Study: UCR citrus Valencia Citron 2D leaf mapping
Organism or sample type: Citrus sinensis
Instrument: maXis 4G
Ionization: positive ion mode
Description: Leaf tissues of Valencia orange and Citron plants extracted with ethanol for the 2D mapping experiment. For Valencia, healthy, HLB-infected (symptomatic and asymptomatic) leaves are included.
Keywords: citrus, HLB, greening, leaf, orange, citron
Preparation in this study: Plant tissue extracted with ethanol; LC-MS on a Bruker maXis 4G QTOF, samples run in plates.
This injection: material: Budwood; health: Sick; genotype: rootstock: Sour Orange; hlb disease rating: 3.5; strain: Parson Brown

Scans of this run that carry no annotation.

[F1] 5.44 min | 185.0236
(97.9953,105)
(115.9542,90)
(115.9693,94)
(123.0791,87)
(134.9791,126)
(135.0076,72)
(142.0449,170)
(143.9956,76)
(144.9898,83)
(152.0566,94)
(157.0639,76)
(161.0362,999)
(161.2032,76)
(162.0501,148)
(163.0340,83)
(170.0418,776)
(170.1774,119)
(171.0434,69)
(173.0557,123)
(175.9673,79)
(179.0471,494)
(182.0497,209)

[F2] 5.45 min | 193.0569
(109.1033,178)
(114.9319,149)
(117.9925,166)
(135.0446,351)
(142.0311,178)
(143.0271,196)
(152.0341,250)
(152.1746,208)
(153.0226,178)
(156.0447,172)
(160.0180,220)
(161.0396,660)
(168.9502,137)
(170.0394,999)
(171.9606,143)
(172.0257,178)
(179.0444,696)
(183.0187,155)
(183.1215,184)
(184.0396,226)
(186.9335,137)
(193.0582,494)

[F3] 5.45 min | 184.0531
(84.9636,91)
(97.9690,140)
(113.9628,148)
(122.0290,108)
(124.0365,228)
(124.9750,83)
(130.0705,83)
(141.0710,88)
(151.0908,111)
(152.0240,185)
(160.9804,88)
(161.0096,123)
(161.0349,471)
(161.0782,86)
(162.0051,200)
(165.0673,91)
(170.0397,999)
(171.0441,97)
(174.9802,117)
(177.9817,94)
(179.0476,448)
(182.0518,205)

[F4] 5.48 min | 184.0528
(90.9463,56)
(131.9745,104)
(133.9765,97)
(134.9801,63)
(141.9569,129)
(143.0278,54)
(147.0422,50)
(155.0576,63)
(157.0640,54)
(161.0340,364)
(161.2074,68)
(163.0303,93)
(167.1027,52)
(169.0169,81)
(169.0817,75)
(170.0408,999)
(170.2144,77)
(172.9662,54)
(173.0454,77)
(179.0485,547)
(179.9740,54)
(182.0490,285)

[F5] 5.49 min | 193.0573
(133.0399,136)
(134.0168,69)
(134.9655,33)
(135.0438,54)
(146.0655,75)
(148.1059,60)
(151.1512,51)
(155.0811,91)
(161.0368,453)
(170.0421,999)
(171.0460,97)
(171.9612,63)
(175.1484,81)
(177.9607,85)
(179.0481,196)
(183.0333,63)
(186.9524,36)
(188.9668,51)
(191.1473,145)
(193.0570,115)

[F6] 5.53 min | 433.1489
(224.0471,101)
(255.0674,101)
(269.9109,117)
(295.8901,113)
(318.8769,128)
(331.8909,124)
(339.0495,167)
(342.0651,101)
(345.0593,183)
(358.9835,120)
(367.1401,148)
(373.0573,167)
(386.8108,128)
(387.8726,117)
(388.0872,120)
(399.1086,113)
(400.1051,105)
(403.1028,295)
(404.1042,253)
(414.9538,113)
(418.1256,272)
(433.1535,999)

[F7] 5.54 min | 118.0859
(117.9586,120)
(118.0617,155)
(118.0848,999)
(118.1243,47)

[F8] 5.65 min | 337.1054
(111.0425,32)
(129.0512,32)
(206.0781,66)
(215.0753,70)
(221.0339,42)
(234.9008,49)
(245.1159,38)
(261.0699,36)
(270.8748,53)
(276.9646,32)
(279.9904,59)
(290.8945,49)
(294.9224,100)
(304.9180,38)
(308.8820,44)
(312.0383,47)
(317.1802,59)
(326.0404,49)
(333.9433,34)
(335.0641,61)
(335.1942,40)
(337.1036,999)

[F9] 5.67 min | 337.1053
(205.0667,59)
(248.9273,76)
(265.1290,87)
(267.1771,65)
(269.9082,62)
(270.9673,73)
(278.8513,62)
(288.8789,71)
(290.1425,96)
(290.8900,79)
(294.9193,135)
(296.2455,59)
(299.9076,65)
(304.8786,93)
(306.9015,76)
(308.9173,59)
(315.1347,102)
(318.9262,79)
(319.1187,65)
(321.9232,56)
(335.3216,93)
(337.1029,999)

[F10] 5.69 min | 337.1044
(86.0651,86)
(137.0913,78)
(149.0244,61)
(152.9414,78)
(159.0217,67)
(198.0269,72)
(272.9232,114)
(275.0364,70)
(291.6946,114)
(294.9209,81)
(299.9458,97)
(308.8925,83)
(312.9224,220)
(313.9305,89)
(314.8930,81)
(314.9393,92)
(320.8870,89)
(323.0766,64)
(326.9082,78)
(329.8854,95)
(335.2435,72)
(337.1035,999)

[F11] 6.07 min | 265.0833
(90.9478,42)
(97.1039,33)
(135.0030,44)
(135.0815,37)
(157.0991,42)
(195.0120,77)
(200.0469,20)
(214.0643,45)
(225.9954,47)
(249.9466,65)
(251.0576,35)
(254.0881,102)
(257.1525,18)
(263.1485,33)
(265.0824,999)

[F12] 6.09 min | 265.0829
(107.0855,80)
(135.0773,30)
(158.9953,39)
(166.0701,60)
(169.0497,46)
(176.9325,53)
(184.1770,60)
(194.9087,64)
(199.0586,78)
(214.9516,51)
(224.9202,51)
(231.9321,53)
(235.0628,39)
(239.9321,92)
(243.0993,101)
(245.0871,73)
(249.9681,92)
(251.1029,37)
(254.0934,55)
(257.0749,51)
(259.0816,41)
(265.0801,999)

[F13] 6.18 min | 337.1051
(105.0338,88)
(123.0821,115)
(180.0206,72)
(237.0440,111)
(240.9068,88)
(256.8815,84)
(258.9033,72)
(270.1096,111)
(289.9011,92)
(294.9150,143)
(296.8858,107)
(297.9018,115)
(303.9311,92)
(305.0049,92)
(308.9026,111)
(310.9143,80)
(312.9289,127)
(313.9207,100)
(320.8775,115)
(335.2112,76)
(335.2636,143)
(337.1027,999)

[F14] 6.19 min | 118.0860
(115.9630,74)
(118.0870,999)

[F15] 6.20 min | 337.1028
(173.1337,55)
(193.0831,44)
(218.8469,29)
(230.0849,38)
(242.9058,38)
(243.8705,61)
(251.9036,105)
(255.0505,31)
(256.9968,59)
(290.8782,44)
(294.9172,48)
(304.8877,42)
(308.8986,101)
(309.1599,34)
(309.9167,71)
(314.9249,88)
(318.8921,71)
(323.3056,31)
(329.8735,44)
(335.1498,44)
(335.2522,44)
(337.1035,999)

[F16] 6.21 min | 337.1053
(99.9880,46)
(106.0366,32)
(109.1033,28)
(132.0501,36)
(214.9653,37)
(229.0806,37)
(247.2737,37)
(258.8967,28)
(274.9205,30)
(293.2908,34)
(294.0942,33)
(294.9189,34)
(312.9100,40)
(314.9099,40)
(320.3038,48)
(322.1432,34)
(325.0341,44)
(325.0931,30)
(330.9325,85)
(335.2152,75)
(335.2625,102)
(337.1018,999)

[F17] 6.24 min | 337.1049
(154.9192,58)
(160.0329,76)
(233.9314,65)
(241.1100,105)
(268.9073,112)
(269.9072,109)
(273.0061,80)
(281.9109,83)
(292.9630,65)
(294.8965,72)
(295.0447,94)
(305.0611,101)
(310.0659,83)
(313.8950,116)
(315.9270,65)
(316.8901,90)
(317.1784,94)
(326.9192,134)
(328.9018,69)
(332.1224,72)
(335.2530,159)
(337.1019,999)

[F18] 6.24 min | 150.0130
(80.9440,92)
(88.9663,130)
(95.0620,153)
(105.0352,125)
(121.0001,116)
(127.9936,130)
(128.0212,254)
(132.0021,148)
(146.0301,88)
(150.0154,999)

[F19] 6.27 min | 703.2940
(299.1472,97)
(438.4131,62)
(480.4741,68)
(482.1636,76)
(483.1526,86)
(497.1819,102)
(498.1907,119)
(544.1630,70)
(545.7700,66)
(556.1925,103)
(587.1114,74)
(598.3403,68)
(629.2274,107)
(657.2593,90)
(658.2568,117)
(659.2631,251)
(685.2949,125)
(686.2977,64)
(699.3605,82)
(700.3650,163)
(701.3502,68)
(703.3005,999)

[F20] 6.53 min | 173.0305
(87.0434,90)
(87.0828,130)
(130.0110,110)
(142.9858,161)
(148.9798,67)
(149.9883,130)
(150.0130,999)
(153.9553,63)
(156.1330,59)
(156.9568,71)
(159.9698,122)
(163.0248,98)
(168.0125,114)
(170.1327,63)

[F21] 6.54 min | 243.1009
(131.0466,320)
(141.0720,72)
(145.0687,90)
(146.0333,61)
(163.1506,65)
(165.0744,104)
(166.0388,126)
(172.0545,65)
(173.0573,190)
(185.0566,140)
(187.0254,79)
(187.0546,93)
(189.0324,144)
(189.0526,327)
(203.9165,68)
(212.0822,72)
(218.8812,115)
(225.0901,65)
(228.0791,119)
(230.0608,79)
(230.9277,101)
(243.0985,999)

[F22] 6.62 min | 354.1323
(105.0205,111)
(182.9657,130)
(231.0490,103)
(248.9354,91)
(257.1021,130)
(260.0558,99)
(284.0544,118)
(296.8765,91)
(297.9000,166)
(307.8736,111)
(307.9107,134)
(312.9288,83)
(313.9713,103)
(317.9590,111)
(323.1086,103)
(324.0852,95)
(327.1273,99)
(331.0477,138)
(332.3077,87)
(338.8885,99)
(342.0849,126)
(354.1369,999)

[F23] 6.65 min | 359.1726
(149.0124,50)
(156.0372,202)
(159.0020,45)
(173.0427,25)
(181.0434,25)
(189.0054,28)
(191.0329,30)
(202.0181,23)
(218.9010,23)
(228.0531,78)
(250.0818,23)
(278.1418,82)
(293.0586,30)
(297.1675,23)
(299.8945,24)
(334.1249,28)
(336.8919,31)
(337.2021,55)
(338.2084,30)
(346.0974,29)
(353.9070,36)
(359.1710,999)

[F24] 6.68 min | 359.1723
(98.9746,50)
(131.0029,67)
(156.0387,188)
(177.0103,37)
(182.0331,34)
(183.0406,35)
(185.0381,35)
(191.0291,47)
(206.1193,46)
(228.0552,74)
(229.0668,37)
(263.2378,48)
(278.1483,63)
(279.1476,41)
(282.8889,37)
(293.0542,112)
(311.0653,111)
(312.0739,78)
(324.9276,39)
(335.8934,36)
(337.2058,39)
(359.1744,999)

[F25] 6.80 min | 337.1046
(149.0138,43)
(163.0161,59)
(175.0310,47)
(240.1952,61)
(250.9424,43)
(258.9068,49)
(290.8991,67)
(294.9153,47)
(295.9191,47)
(297.3189,39)
(298.9110,53)
(300.9305,41)
(308.1484,41)
(308.9084,43)
(312.9061,81)
(314.9868,39)
(315.8853,39)
(316.2277,93)
(330.9382,39)
(335.1163,63)
(335.2193,144)
(337.1025,999)

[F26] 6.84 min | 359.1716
(106.0363,102)
(109.0994,92)
(119.0826,76)
(155.0576,79)
(156.0251,85)
(163.0085,105)
(203.0196,92)
(228.0556,256)
(238.9533,108)
(248.9405,85)
(262.9164,85)
(278.1373,112)
(282.8758,99)
(311.0544,115)
(335.1622,89)
(336.8797,112)
(337.0644,122)
(337.2067,76)
(338.2078,76)
(338.9029,158)
(346.6538,76)
(359.1745,999)

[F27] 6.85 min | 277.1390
(95.0855,39)
(112.9916,30)
(119.0150,34)
(131.0003,69)
(144.9830,33)
(147.0328,47)
(156.0365,157)
(161.1358,45)
(167.0254,38)
(198.9527,40)
(216.9737,33)
(229.9910,65)
(230.9323,46)
(231.9308,33)
(234.9498,96)
(235.9483,31)
(239.0276,32)
(253.0089,49)
(257.0168,41)
(257.9637,59)
(260.1828,32)
(277.1388,999)

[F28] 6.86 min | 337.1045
(136.9324,75)
(183.0039,66)
(208.9642,66)
(230.8685,60)
(270.9072,80)
(273.8886,72)
(282.9412,72)
(288.8995,60)
(290.8633,92)
(290.9005,86)
(292.9093,55)
(297.1260,57)
(297.8944,181)
(306.9699,63)
(308.9038,55)
(312.9390,55)
(314.6690,60)
(321.3510,75)
(321.9921,66)
(328.8465,60)
(330.9257,75)
(337.1001,999)

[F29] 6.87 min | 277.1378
(83.0872,32)
(130.9996,37)
(145.1005,35)
(147.0304,31)
(149.0100,41)
(156.0351,237)
(167.0236,49)
(180.9452,42)
(191.0190,49)
(200.9443,44)
(216.9424,36)
(221.0273,44)
(221.0612,28)
(222.1208,28)
(231.9299,39)
(234.9480,81)
(236.9465,37)
(243.9522,28)
(250.9388,43)
(252.9674,32)
(258.8026,36)
(277.1371,999)

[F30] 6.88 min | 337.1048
(203.0601,51)
(230.0776,49)
(238.2174,73)
(266.9550,49)
(276.9059,41)
(292.8885,34)
(293.8656,29)
(294.0098,122)
(294.1072,29)
(294.9210,146)
(295.9125,44)
(308.9089,85)
(312.9264,160)
(314.9327,73)
(316.9007,56)
(318.0970,56)
(324.3821,39)
(324.9533,56)
(335.1249,49)
(335.2233,51)
(335.2577,165)
(337.1013,999)

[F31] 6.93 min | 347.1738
(131.0006,40)
(156.0373,169)
(163.2051,57)
(172.0276,36)
(189.0010,36)
(191.0230,66)
(203.0249,53)
(218.9352,41)
(221.0352,36)
(228.0598,38)
(237.0603,48)
(266.1414,41)
(287.8916,62)
(293.0594,67)
(293.2711,47)
(301.9069,43)
(311.0652,43)
(317.3713,62)
(325.1153,45)
(338.8772,69)
(345.0973,38)
(347.1711,999)

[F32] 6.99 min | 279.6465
(80.9459,266)
(90.9780,320)
(104.1096,679)
(111.1173,240)
(148.0810,346)
(149.0116,506)
(150.0634,266)
(167.0418,440)
(180.9590,386)
(184.0721,999)
(187.0506,373)
(201.0020,293)
(214.9214,453)
(217.9758,400)
(228.9944,386)
(235.9236,346)
(237.9281,333)
(240.1022,306)
(244.9342,626)
(269.9296,280)
(271.0527,320)
(273.0024,306)

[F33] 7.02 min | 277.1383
(95.0525,104)
(112.9998,104)
(119.0152,118)
(119.0889,94)
(128.0197,94)
(130.9999,122)
(149.0126,90)
(155.0831,90)
(159.0039,104)
(201.0035,108)
(212.9178,150)
(219.0248,87)
(220.9325,125)
(229.9978,129)
(234.1172,101)
(247.9961,139)
(252.9991,97)
(255.9912,115)
(257.9709,125)
(262.9136,132)
(268.1418,111)
(277.1416,999)

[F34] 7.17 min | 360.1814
(112.9911,94)
(132.0412,246)
(156.0397,101)
(158.9968,172)
(164.0695,359)
(200.0436,94)
(225.8868,98)
(228.0468,109)
(249.9093,121)
(271.9108,129)
(275.2129,140)
(280.9215,254)
(301.0555,90)
(309.9103,156)
(322.3815,105)
(330.0745,176)
(332.8889,109)
(338.1995,113)
(338.4001,101)
(350.8947,94)
(353.8646,129)
(360.1800,999)

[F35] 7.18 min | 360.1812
(99.9879,116)
(132.0436,164)
(156.0334,362)
(161.1327,104)
(164.0705,175)
(165.0770,93)
(221.0560,119)
(255.9597,104)
(266.8497,108)
(272.9265,93)
(279.1241,142)
(293.0559,127)
(308.9042,104)
(311.9031,93)
(317.1081,89)
(320.8973,160)
(335.8860,123)
(337.9162,101)
(341.2644,138)
(344.8689,127)
(357.2863,104)
(360.1796,999)

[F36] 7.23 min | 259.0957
(121.0616,66)
(123.0781,82)
(138.0573,82)
(148.9415,60)
(161.0566,116)
(166.0735,53)
(173.0537,92)
(177.0542,68)
(185.0582,63)
(217.0502,152)
(229.0496,129)
(231.0701,95)
(234.9427,189)
(235.9638,76)
(243.1116,87)
(247.9712,79)
(248.9413,58)
(252.9325,121)
(252.9533,129)
(253.9319,76)
(254.9425,89)
(259.0933,999)

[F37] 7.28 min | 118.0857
(96.5245,92)
(118.0851,999)

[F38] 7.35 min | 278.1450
(85.0505,108)
(90.9753,105)
(109.1006,73)
(115.0278,70)
(131.0021,161)
(149.0109,119)
(152.0435,84)
(156.0357,101)
(161.0584,80)
(181.0623,70)
(183.9114,73)
(194.9085,84)
(195.0122,98)
(197.1019,133)
(202.9462,98)
(216.9706,70)
(229.9966,87)
(231.9364,108)
(234.9374,87)
(243.7772,77)
(259.2425,80)
(278.1450,999)

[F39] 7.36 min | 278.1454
(109.0992,76)
(127.0360,73)
(130.9999,187)
(149.0050,208)
(156.0370,177)
(163.9685,90)
(165.1812,90)
(167.0207,156)
(173.1372,73)
(196.9078,108)
(213.9199,83)
(216.9644,73)
(217.9375,87)
(231.9219,73)
(233.1187,135)
(245.2314,80)
(248.9429,173)
(252.0546,76)
(257.9412,114)
(258.7814,90)
(275.0779,108)
(278.1461,999)

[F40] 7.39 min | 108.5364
(86.0080,666)
(87.0020,999)
(95.0121,647)
(96.0104,518)
(98.0140,240)
(105.0096,500)

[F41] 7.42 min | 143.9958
(84.9581,233)
(85.0376,100)
(117.9735,121)
(119.9865,96)
(122.0173,999)
(125.9855,71)
(141.9778,108)

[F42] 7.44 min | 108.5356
(86.0060,171)
(87.0020,272)
(98.5121,999)

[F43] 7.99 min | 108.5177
(86.9895,61)
(90.5123,125)
(90.9081,79)
(96.1454,88)
(97.5145,161)
(98.5125,999)

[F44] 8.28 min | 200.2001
(122.9410,74)
(128.9586,48)
(153.9575,71)
(168.0454,57)
(174.9713,68)
(175.9745,114)
(176.9426,94)
(176.9682,51)
(177.0353,77)
(177.1072,65)
(178.9556,57)
(184.0724,60)
(184.9841,85)
(192.0376,65)
(193.9846,65)
(194.0555,94)
(200.2022,999)

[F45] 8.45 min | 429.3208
(243.9376,87)
(258.9358,105)
(266.0905,76)
(305.8514,67)
(307.8890,67)
(321.8557,79)
(324.9398,93)
(344.3650,79)
(354.1225,87)
(362.6834,87)
(363.3967,70)
(367.8616,70)
(368.8685,134)
(369.0730,102)
(376.3751,82)
(381.8383,79)
(384.0373,70)
(387.3643,87)
(390.8593,111)
(395.8532,84)
(406.8559,70)
(429.3178,999)

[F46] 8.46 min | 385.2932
(154.0209,92)
(185.0569,77)
(224.2274,58)
(252.8720,71)
(278.9688,55)
(282.3242,86)
(283.0462,49)
(312.3826,89)
(318.1107,74)
(318.9363,74)
(320.8787,105)
(329.8846,80)
(331.0873,71)
(339.0314,71)
(345.2284,65)
(345.8409,86)
(345.8882,49)
(346.9575,80)
(360.2002,101)
(365.2235,80)
(366.1098,117)
(385.2928,999)

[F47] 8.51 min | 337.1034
(202.8904,91)
(207.8789,62)
(219.0960,52)
(221.9235,55)
(248.0480,50)
(252.9708,45)
(290.8898,38)
(293.1255,88)
(297.8969,52)
(299.9098,57)
(306.8906,55)
(308.9053,64)
(312.1671,57)
(312.9203,50)
(330.8474,41)
(333.0875,43)
(335.1407,50)
(335.2235,91)
(337.1035,999)

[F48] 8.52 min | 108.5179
(77.9993,891)
(87.0010,594)
(87.0872,999)
(89.9501,621)
(95.0331,837)
(96.0018,810)
(107.0173,513)

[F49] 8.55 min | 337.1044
(168.0530,66)
(225.8542,61)
(261.9174,75)
(271.0206,27)
(272.8830,34)
(276.1783,120)
(276.8871,54)
(291.8993,72)
(295.9054,32)
(297.9039,84)
(306.8853,59)
(307.9835,43)
(325.8111,48)
(327.9117,79)
(328.8501,72)
(335.1607,43)
(335.2594,34)
(337.1076,999)

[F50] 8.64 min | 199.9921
(114.9659,240)
(125.0028,360)
(155.0215,579)
(158.9682,500)
(174.9765,999)
(175.9685,759)
(176.9675,399)
(178.1262,779)
(178.9652,539)
(182.0822,320)
(185.0457,379)
(189.1247,759)
(194.9893,340)

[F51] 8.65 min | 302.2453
(194.9152,703)
(210.1001,426)
(254.9551,352)
(257.1281,999)
(260.9549,389)
(266.9509,333)
(267.8932,370)
(267.9422,426)
(269.8590,574)
(270.9404,463)
(272.0479,278)
(273.9306,777)
(276.9311,241)
(277.9454,370)
(283.2634,463)
(290.9097,611)
(293.9465,333)
(299.8972,463)

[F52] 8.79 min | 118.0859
(94.9433,29)
(118.0857,999)

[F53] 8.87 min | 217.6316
(81.0713,206)
(99.9818,72)
(137.1290,96)
(149.0145,230)
(156.1149,69)
(160.0896,117)
(161.0344,90)
(163.1478,96)
(167.0237,512)
(171.9458,93)
(172.0810,90)
(177.0764,90)
(184.1247,99)
(185.0297,84)
(190.0382,132)
(197.0213,81)
(197.1206,999)
(202.0621,120)
(206.1241,628)
(206.8089,96)
(208.1135,87)
(209.0151,75)

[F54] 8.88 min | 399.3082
(98.9916,154)
(101.0934,90)
(256.8809,87)
(293.3635,70)
(305.0312,84)
(309.9042,110)
(310.9175,134)
(312.0765,70)
(312.8362,74)
(322.8511,84)
(326.9312,100)
(329.8873,100)
(335.1881,87)
(338.8679,84)
(370.8952,104)
(372.8776,84)
(373.8558,80)
(381.2576,74)
(386.8469,94)
(391.9248,90)
(395.2219,84)
(399.3071,999)

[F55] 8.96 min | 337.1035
(177.9945,79)
(185.0075,63)
(205.0232,63)
(225.0428,91)
(229.0886,79)
(234.9957,75)
(243.0577,72)
(266.9477,75)
(274.8973,91)
(281.0729,97)
(303.1777,113)
(303.2515,79)
(304.1792,69)
(304.8936,85)
(306.8731,72)
(311.9946,66)
(319.2757,66)
(319.8755,82)
(326.8883,72)
(330.2372,85)
(335.1479,189)
(337.1016,999)

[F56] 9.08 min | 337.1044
(97.9651,61)
(110.9966,71)
(157.1144,100)
(177.0525,103)
(200.9821,61)
(278.2860,90)
(279.2050,67)
(288.9284,58)
(294.8878,45)
(296.3284,35)
(305.0255,80)
(305.2417,116)
(308.8823,61)
(308.9803,45)
(309.9066,64)
(310.9214,48)
(321.3934,96)
(332.8358,90)
(333.8941,51)
(335.3293,64)
(337.1074,999)

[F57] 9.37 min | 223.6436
(134.9771,227)
(149.0150,340)
(161.1239,280)
(162.0088,204)
(167.0255,265)
(170.2062,197)
(170.7934,257)
(178.7800,197)
(179.1279,999)
(181.1341,500)
(185.7851,189)
(187.9594,303)
(188.1335,931)
(188.2416,212)
(190.1352,605)
(194.1169,280)
(198.0194,220)
(199.1410,235)
(203.1302,454)
(212.1334,530)
(218.1021,204)
(221.1522,356)

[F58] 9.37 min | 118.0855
(97.9497,58)
(118.0846,999)

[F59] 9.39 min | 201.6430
(142.0160,176)
(142.0888,151)
(143.0108,118)
(143.0831,92)
(153.0171,84)
(169.8147,172)
(170.1281,139)
(172.2238,151)
(178.7870,168)
(178.8156,147)
(179.1279,999)
(180.8954,105)
(180.9652,84)
(181.1300,269)
(181.8050,101)
(184.0588,160)
(187.8844,189)
(188.1321,772)
(190.1359,663)
(190.2202,101)
(199.1348,344)

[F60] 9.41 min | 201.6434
(135.9433,82)
(136.0734,127)
(143.0675,154)
(147.1163,123)
(153.0283,109)
(159.9459,272)
(177.9522,114)
(178.7871,109)
(178.8250,150)
(178.9968,104)
(179.1279,740)
(185.0971,77)
(187.9858,114)
(188.1338,858)
(189.1305,114)
(190.1346,999)
(197.1411,268)
